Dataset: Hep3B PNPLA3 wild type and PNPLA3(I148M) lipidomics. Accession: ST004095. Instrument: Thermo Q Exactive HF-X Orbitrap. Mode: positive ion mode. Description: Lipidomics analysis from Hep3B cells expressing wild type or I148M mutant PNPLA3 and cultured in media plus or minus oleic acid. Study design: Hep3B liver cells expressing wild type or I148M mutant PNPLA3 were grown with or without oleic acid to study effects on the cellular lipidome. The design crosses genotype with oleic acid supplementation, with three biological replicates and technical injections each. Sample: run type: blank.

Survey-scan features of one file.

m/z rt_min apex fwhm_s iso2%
682.487 16.85 1.4e5 8 -
759.674 16.87 6.2e5 17 -
1341.298 16.87 3.0e5 10 -
1338.302 16.87 2.3e5 14 -
231.093 16.87 2.3e5 29 -
791.592 16.87 2.1e5 28 -
302.269 16.87 1.5e5 27 -
1380.365 16.90 2.5e5 4 -
604.384 16.90 1.7e5 28 -
539.312 16.90 1.4e5 16 -
848.630 16.91 1.4e5 27 -
730.683 16.92 4.9e5 24 -
391.283 16.92 3.4e5 30 -
1382.365 16.92 2.8e5 4 -
295.227 16.92 2.4e5 6 -
273.185 16.92 2.4e5 30 -
547.556 16.92 1.9e5 5 -
442.301 16.92 1.4e5 8 -
747.664 16.94 6.9e5 63 -
234.097 16.94 6.2e5 72 -
681.594 16.94 2.8e5 29 -
562.575 16.94 2.4e5 30 -
592.567 16.96 4.9e5 20 -
731.686 16.96 4.8e5 20 -
205.074 16.99 7.3e5 7 -
264.076 16.99 7.0e5 5 -
263.577 16.99 6.9e5 6 -
1070.312 16.99 6.6e5 6 -
246.243 16.99 5.6e5 51 -
760.578 16.99 5.6e5 31 -
264.319 16.99 5.5e5 6 -
1001.904 16.99 5.3e5 15 -
388.254 16.99 4.3e5 39 -
577.512 16.99 4.2e5 10 -
633.629 16.99 3.9e5 14 -
679.636 16.99 3.7e5 68 -
297.241 16.99 3.6e5 12 -
263.827 17.00 7.9e5 6 -
264.069 17.00 7.7e5 5 -
591.564 17.00 7.7e5 109 -
263.819 17.00 7.3e5 6 -
263.569 17.00 7.1e5 6 -
302.791 17.00 6.7e5 6 -
703.540 17.00 6.3e5 13 -
1549.282 17.00 6.1e5 13 82
264.326 17.00 6.1e5 5 -
230.124 17.00 5.5e5 134 -
220.934 17.00 3.7e5 8 -
1047.317 17.01 7.2e5 6 -
1105.307 17.01 6.2e5 7 -
663.640 17.01 5.2e5 60 -
1610.250 17.03 7.1e5 55 74
1608.249 17.05 3.4e5 24 -
617.634 17.05 2.8e5 25 -
641.596 17.05 2.7e5 7 -
1612.369 17.06 4.0e5 4 89
724.514 17.06 3.4e5 25 -
709.689 17.06 2.8e5 24 -
425.214 17.06 2.8e5 23 -
609.603 17.06 2.3e5 24 -
438.227 17.06 2.2e5 23 -
1633.471 17.08 4.2e5 4 82
300.202 17.08 3.3e5 24 -
940.852 17.08 2.8e5 24 -
661.606 17.08 1.9e5 16 -
469.393 17.08 1.9e5 23 -
1491.314 17.08 1.6e5 6 -
341.305 17.08 1.4e5 19 -
231.093 17.09 2.4e5 25 -
439.382 17.09 2.4e5 10 -
520.333 17.09 1.6e5 7 -
308.279 17.09 1.6e5 21 -
281.295 17.09 1.5e5 18 -
685.435 17.11 2.5e5 23 -
804.604 17.11 2.4e5 23 -
983.277 17.11 2.0e5 20 -
517.509 17.11 1.5e5 17 -
744.697 17.12 2.7e5 23 -
760.220 17.12 1.9e5 22 -
228.232 17.12 1.6e5 23 -
1417.278 17.12 1.6e5 5 -
314.268 17.12 1.5e5 7 -
761.697 17.14 2.9e5 24 -
743.678 17.14 2.6e5 23 -
588.552 17.14 2.3e5 22 -
740.577 17.14 2.3e5 22 -
656.582 17.14 2.1e5 6 -
708.512 17.14 1.8e5 11 -
1188.284 17.14 1.7e5 5 100
262.237 17.14 1.6e5 21 -
581.572 17.14 1.6e5 18 -
1042.942 17.15 2.2e5 14 -
415.211 17.15 1.4e5 23 -
684.660 17.15 1.4e5 20 -
419.315 17.17 7.7e5 114 -
1338.300 17.17 2.4e5 11 -
682.598 17.17 1.9e5 20 -
402.336 17.17 1.6e5 20 -
311.257 17.17 1.6e5 19 -
335.125 17.17 1.6e5 17 -
